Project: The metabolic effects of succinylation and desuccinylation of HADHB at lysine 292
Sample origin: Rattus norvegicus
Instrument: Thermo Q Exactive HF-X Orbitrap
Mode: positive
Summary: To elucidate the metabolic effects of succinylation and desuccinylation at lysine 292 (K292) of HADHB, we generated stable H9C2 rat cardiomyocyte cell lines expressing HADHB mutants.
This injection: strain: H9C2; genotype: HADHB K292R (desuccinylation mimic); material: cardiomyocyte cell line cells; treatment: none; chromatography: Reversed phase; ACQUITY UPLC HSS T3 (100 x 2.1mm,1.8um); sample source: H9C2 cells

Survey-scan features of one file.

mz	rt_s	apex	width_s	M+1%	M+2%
151.0969	305	1.7e6	207	-	-
303.0839	305	8.6e5	5	-	-
141.1274	305	6.8e5	4	-	-
160.0424	305	5.6e5	4	-	-
121.0649	305	5.6e5	14	-	-
269.1568	306	1.6e6	3	-	-
388.2256	306	1.6e6	5	-	-
398.2742	306	1.0e6	4	-	-
257.0785	306	8.7e5	7	-	-
98.0607	306	8.2e5	11	-	-
198.0873	306	7.1e5	5	-	-
269.1747	306	6.4e5	4	-	-
328.0106	306	6.3e5	9	-	-
350.1591	307	3.2e6	4	-	-
209.0807	307	1.5e6	5	-	-
469.8469	307	1.4e6	6	56	-
300.2889	307	1.1e6	7	-	-
526.2553	307	9.4e5	5	-	-
202.9943	307	6.7e5	5	-	-
504.1314	307	3.7e6	4	-	-
199.0391	307	6.2e5	13	-	-
179.1070	307	5.5e5	14	-	-
249.1490	307	5.1e5	5	-	-
275.1274	308	8.0e5	5	-	-
265.1780	308	5.5e5	5	-	-
144.1381	309	6.1e6	4	-	-
221.1540	309	3.9e6	4	14	-
612.1815	309	1.2e6	70	-	-
620.9328	310	7.4e5	10	-	-
83.0500	310	6.5e5	10	-	-
209.1533	310	2.2e6	5	-	-
364.1742	310	2.1e6	3	-	-
237.1485	310	2.1e6	5	-	-
255.1580	310	1.4e6	6	-	-
277.1406	310	1.4e6	4	-	-
642.7610	310	1.3e6	5	-	-
219.1380	310	1.3e6	5	-	-
442.3007	310	1.2e6	5	-	-
111.0441	310	1.1e6	4	-	-
381.2542	310	1.0e6	4	-	-
120.1021	310	8.4e5	23	-	-
251.0472	310	7.0e5	20	-	-
113.0964	310	6.7e5	26	-	-
200.0046	310	6.5e5	7	-	-
180.1746	311	8.3e6	4	13	-
163.1478	311	3.1e6	5	-	-
181.1586	311	2.9e6	4	-	-
245.1744	311	2.2e6	4	-	-
121.1014	311	2.1e6	10	-	-
227.1648	311	1.9e6	4	-	-
124.1121	311	1.7e6	3	-	-
138.1279	311	1.7e6	5	-	-
208.1696	311	1.5e6	5	-	-
750.5353	311	1.2e6	11	-	-
191.1431	311	1.0e6	5	-	-
182.5993	311	9.7e5	5	-	-
173.1323	311	9.0e5	3	-	-
537.1657	311	8.5e5	57	-	-
75.0577	311	8.1e5	55	-	-
93.0704	311	7.9e5	41	-	-
128.1073	311	7.5e5	14	-	-
88.0794	311	6.1e5	5	-	-
328.1760	312	2.0e6	23	-	-
188.1072	312	1.6e6	5	-	-
239.1640	312	1.1e6	42	-	-
215.1264	312	8.4e5	15	-	-
223.1696	312	8.3e5	23	-	-
113.1074	312	5.6e5	10	-	-
295.0209	313	2.4e6	5	-	-
118.0471	313	1.9e6	50	-	-
174.0917	313	1.7e6	3	-	-
104.0306	313	1.0e6	58	-	-
124.0396	313	9.4e5	51	-	-
95.0689	313	7.6e5	60	-	-
183.1382	313	6.9e5	15	-	-
84.0581	313	1.9e6	128	-	-
592.2202	313	1.1e6	10	-	-
97.0402	313	7.2e5	36	-	-
112.0508	314	8.3e5	56	-	-
80.9484	314	6.3e5	6	-	-
209.1176	314	6.3e5	5	-	-
83.0862	314	5.7e5	5	-	-
179.0635	315	6.6e6	4	-	-
216.1597	315	1.7e6	4	-	-
253.1804	315	1.1e6	22	-	-
313.2358	315	1.1e6	84	-	-
164.0667	315	8.6e5	135	-	-
235.1315	315	8.5e5	9	-	-
139.0755	315	8.3e5	19	-	-
260.2583	315	8.0e5	5	-	-
193.1227	315	7.7e5	48	-	-
730.5376	315	6.7e5	5	-	-
338.1431	315	5.3e5	7	-	-
195.1378	316	4.0e6	10	-	-
560.2437	316	3.5e6	5	-	-
479.1889	316	1.5e6	6	54	-
230.1752	316	1.3e6	7	-	-
213.1487	316	1.1e6	8	-	-
718.7796	316	7.2e5	3	-	-
881.7185	316	1.4e6	8	-	-
180.1384	316	1.1e6	4	-	-
106.0503	316	6.2e5	17	-	-
114.0169	317	1.8e6	76	-	-
294.1741	317	1.3e6	3	-	-
215.9828	317	1.1e6	80	-	-
111.5413	317	9.5e5	54	-	-
124.0590	317	6.7e5	6	-	-
175.1120	317	5.3e5	5	-	-
232.1902	318	6.3e6	4	-	-
219.1012	318	3.3e6	5	-	-
184.1694	318	1.9e6	4	-	-
83.0668	318	1.2e6	22	-	-
277.1272	319	1.5e6	3	-	-
340.1948	319	1.3e6	11	-	-
299.1101	319	1.2e6	5	-	-
251.1645	319	9.4e5	50	-	-
151.0754	319	7.4e5	4	-	-
302.3065	319	1.2e6	7	-	-
324.2736	319	8.1e5	7	-	-
269.1748	319	7.7e5	14	-	-
785.5882	319	6.6e5	6	-	-
503.2987	319	5.3e5	5	-	-
193.0861	320	1.1e6	5	-	-
205.1225	320	7.7e5	18	-	-
165.1276	320	5.7e5	15	-	-
217.1595	320	5.4e5	5	-	-
218.9430	320	5.3e5	8	-	-
528.2370	321	7.5e6	4	25	-
656.7721	321	1.4e6	6	-	-
425.2801	321	1.0e6	7	-	-
197.1535	321	8.2e5	35	-	-
396.3318	321	8.0e5	14	-	-
222.1122	321	8.0e5	28	-	-
85.0290	321	7.2e5	20	-	-
113.5186	321	6.4e5	10	-	-
657.2772	321	5.3e5	7	-	-
214.1807	322	5.0e6	7	14	-
292.1540	322	4.1e6	3	15	-
524.2082	322	2.5e6	4	-	-
213.1435	322	1.6e6	5	-	-
724.5238	322	1.2e6	16	-	-
147.0805	322	1.0e6	9	-	-
132.5371	322	5.0e5	12	-	-
246.1516	322	8.6e6	7	14	-
307.2469	322	1.3e6	12	-	-
289.2376	322	1.3e6	12	-	-
284.9590	322	1.1e6	3	-	-
286.9584	322	1.0e6	5	-	-
311.1681	322	7.7e5	4	-	-
748.5307	322	7.1e5	7	-	-
187.0647	322	6.6e5	17	-	-
277.1783	322	5.7e5	5	-	-
275.1272	323	4.4e6	5	-	-
293.1396	323	2.8e6	5	-	-
233.1177	323	2.8e6	6	-	-
247.1331	323	2.0e6	5	-	-
306.1709	323	2.0e6	4	-	-
243.1018	323	2.0e6	5	-	-
351.2734	323	1.8e6	9	-	-
315.1197	323	1.5e6	5	-	-
759.9827	323	1.1e6	10	-	-
759.8362	323	1.0e6	10	-	-
249.1489	323	8.2e5	6	-	-
373.2555	323	8.0e5	12	-	-
496.3415	323	7.2e5	7	-	-
206.1468	323	5.5e5	5	-	-
89.0682	323	5.1e5	11	-	-
524.3038	323	5.0e5	9	-	-
267.1598	324	2.9e6	8	-	-
301.0101	324	2.3e6	4	-	-
760.1288	324	1.3e6	9	-	-
258.2218	324	1.2e6	8	-	-
701.5540	324	1.2e6	5	-	-
243.2071	324	1.1e6	5	-	-
490.2604	324	9.6e5	9	-	-
274.0919	324	6.4e5	22	-	-
121.0649	324	5.9e5	11	-	-
165.0912	324	5.4e5	8	-	-
251.1282	325	6.3e6	4	-	-
145.0648	325	2.7e6	8	-	-
135.0809	325	2.1e6	7	-	-
276.2330	325	1.3e6	10	-	-
240.0287	325	6.7e5	11	-	-
163.0750	325	4.0e6	6	-	-
201.0893	325	5.5e5	3	-	-
268.1537	326	4.5e6	5	18	-
368.3000	326	3.2e6	10	-	-
219.1014	326	2.2e6	5	-	-
177.1271	326	1.2e6	7	-	-
301.1419	326	6.6e5	15	-	-
333.2633	327	2.5e6	8	-	-
199.0391	328	6.3e5	10	-	-
359.2877	328	8.7e6	4	35	-
358.2805	328	2.6e6	7	-	-
95.0444	328	1.7e6	108	-	-
430.3464	328	1.4e6	3	-	-
511.2970	328	1.2e6	4	-	-
300.2900	328	1.2e6	8	-	-
281.1387	328	1.1e6	3	-	-
100.0399	328	6.4e5	9	-	-
